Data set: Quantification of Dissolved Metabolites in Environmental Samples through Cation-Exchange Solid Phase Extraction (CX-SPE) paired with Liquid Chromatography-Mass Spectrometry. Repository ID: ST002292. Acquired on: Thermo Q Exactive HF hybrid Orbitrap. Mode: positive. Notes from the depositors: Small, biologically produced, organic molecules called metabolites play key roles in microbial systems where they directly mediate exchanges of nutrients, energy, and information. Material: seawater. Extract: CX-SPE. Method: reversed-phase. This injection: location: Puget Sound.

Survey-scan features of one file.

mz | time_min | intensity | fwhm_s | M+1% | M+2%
102.533 | 2.38 | 8.3e4 | 21 | - | -
160.133 | 2.39 | 1.0e5 | 4 | - | -
142.123 | 2.39 | 1.8e5 | 4 | - | -
147.990 | 2.39 | 6.9e4 | 131 | - | -
176.014 | 2.40 | 2.2e5 | 292 | - | -
152.036 | 2.41 | 7.5e4 | 110 | - | -
183.989 | 2.43 | 7.6e4 | 70 | - | -
174.954 | 2.43 | 1.1e5 | 323 | - | -
166.050 | 2.44 | 1.8e5 | 8 | - | -
182.118 | 2.44 | 1.3e5 | 3 | - | -
265.155 | 2.44 | 9.9e4 | 4 | - | -
257.186 | 2.44 | 9.4e4 | 3 | - | -
99.014 | 2.44 | 8.0e4 | 1 | - | -
181.061 | 2.45 | 3.0e5 | 4 | 10 | 9
188.564 | 2.45 | 1.8e5 | 16 | - | -
121.029 | 2.45 | 6.5e4 | 4 | - | -
217.107 | 2.46 | 6.2e4 | 4 | - | -
184.133 | 2.47 | 3.3e5 | 5 | - | -
99.014 | 2.48 | 8.6e4 | 10 | - | -
208.133 | 2.48 | 1.6e5 | 5 | - | -
109.102 | 2.50 | 1.9e5 | 6 | - | -
237.075 | 2.51 | 6.7e4 | 93 | - | -
187.144 | 2.52 | 1.6e5 | 3 | - | -
153.001 | 2.52 | 8.4e4 | 7 | - | -
170.118 | 2.52 | 7.7e4 | 5 | - | -
141.091 | 2.53 | 1.7e5 | 5 | - | -
135.044 | 2.53 | 1.4e5 | 7 | - | -
125.060 | 2.54 | 3.6e5 | 5 | 8 | -
110.522 | 2.54 | 1.3e5 | 11 | - | -
245.186 | 2.56 | 2.5e5 | 4 | 18 | -
390.080 | 2.56 | 2.3e5 | 4 | 17 | -
349.053 | 2.57 | 2.6e5 | 5 | 15 | -
367.064 | 2.57 | 1.2e5 | 5 | 17 | -
190.072 | 2.57 | 1.4e5 | 4 | - | -
365.026 | 2.57 | 9.4e4 | 5 | - | -
167.056 | 2.58 | 3.2e5 | 4 | - | -
149.045 | 2.59 | 2.3e5 | 4 | - | -
225.087 | 2.59 | 1.7e5 | 3 | 14 | -
326.037 | 2.59 | 9.1e4 | 5 | - | -
181.086 | 2.59 | 1.0e5 | 5 | - | -
394.039 | 2.59 | 7.8e4 | 4 | - | -
213.924 | 2.60 | 9.2e4 | 4 | 46 | -
216.123 | 2.60 | 6.5e4 | 4 | - | -
214.905 | 2.60 | 6.7e4 | 7 | - | -
199.097 | 2.60 | 6.5e4 | 5 | - | -
129.091 | 2.62 | 1.0e5 | 13 | - | -
127.021 | 2.64 | 2.7e5 | 5 | 7 | -
145.134 | 2.64 | 1.5e5 | 5 | - | -
110.522 | 2.64 | 1.3e5 | 3 | - | -
99.014 | 2.64 | 8.5e4 | 8 | - | -
123.117 | 2.65 | 8.9e4 | 6 | - | -
139.112 | 2.65 | 8.0e4 | 9 | - | -
347.038 | 2.67 | 1.0e5 | 4 | - | -
172.133 | 2.68 | 1.3e5 | 7 | - | -
388.064 | 2.68 | 8.8e4 | 4 | - | -
213.924 | 2.68 | 8.7e4 | 5 | - | -
127.076 | 2.69 | 2.0e5 | 6 | - | -
252.054 | 2.69 | 6.5e4 | 4 | - | -
155.070 | 2.69 | 2.7e5 | 4 | 8 | -
155.107 | 2.69 | 1.6e5 | 6 | - | -
180.102 | 2.69 | 8.9e4 | 6 | - | -
147.044 | 2.69 | 7.9e4 | 5 | - | -
156.049 | 2.69 | 6.5e4 | 4 | - | -
110.522 | 2.72 | 1.2e5 | 4 | - | -
214.905 | 2.73 | 8.3e4 | 2 | - | -
169.086 | 2.74 | 2.9e5 | 6 | 9 | -
111.081 | 2.74 | 2.8e5 | 5 | - | -
109.065 | 2.74 | 2.3e5 | 4 | - | -
188.128 | 2.74 | 8.0e4 | 5 | - | -
216.159 | 2.75 | 8.5e4 | 10 | - | -
214.143 | 2.75 | 7.3e4 | 6 | - | -
188.563 | 2.75 | 2.1e5 | 6 | - | -
186.113 | 2.75 | 8.1e4 | 4 | - | -
185.042 | 2.76 | 1.7e5 | 181 | - | -
232.154 | 2.76 | 1.4e5 | 5 | - | -
99.014 | 2.78 | 8.8e4 | 2 | - | -
130.123 | 2.78 | 6.5e4 | 6 | - | -
110.522 | 2.79 | 1.6e5 | 4 | - | -
188.563 | 2.79 | 1.9e5 | 4 | - | -
145.000 | 2.79 | 8.9e4 | 157 | - | -
416.286 | 2.80 | 2.2e5 | 5 | 22 | -
371.228 | 2.80 | 2.0e5 | 5 | 18 | -
149.940 | 2.81 | 1.2e5 | 128 | - | -
394.213 | 2.81 | 8.8e4 | 6 | - | -
226.090 | 2.81 | 1.8e5 | 6 | - | -
127.076 | 2.82 | 1.1e5 | 15 | - | -
214.905 | 2.84 | 8.3e4 | 4 | - | -
184.133 | 2.85 | 3.6e5 | 5 | 10 | -
99.014 | 2.86 | 7.6e4 | 4 | - | -
153.091 | 2.86 | 1.6e5 | 15 | - | -
171.102 | 2.88 | 1.4e5 | 14 | - | -
111.044 | 2.88 | 9.3e4 | 5 | - | -
193.084 | 2.88 | 6.4e4 | 6 | - | -
110.522 | 2.88 | 1.4e5 | 5 | - | -
402.234 | 2.88 | 1.2e5 | 7 | 25 | -
102.533 | 2.90 | 8.6e4 | 40 | - | -
149.035 | 2.91 | 8.7e4 | 342 | - | -
110.522 | 2.92 | 1.5e5 | 3 | - | -
154.050 | 2.92 | 7.0e4 | 8 | - | -
273.955 | 2.92 | 6.7e4 | 61 | - | -
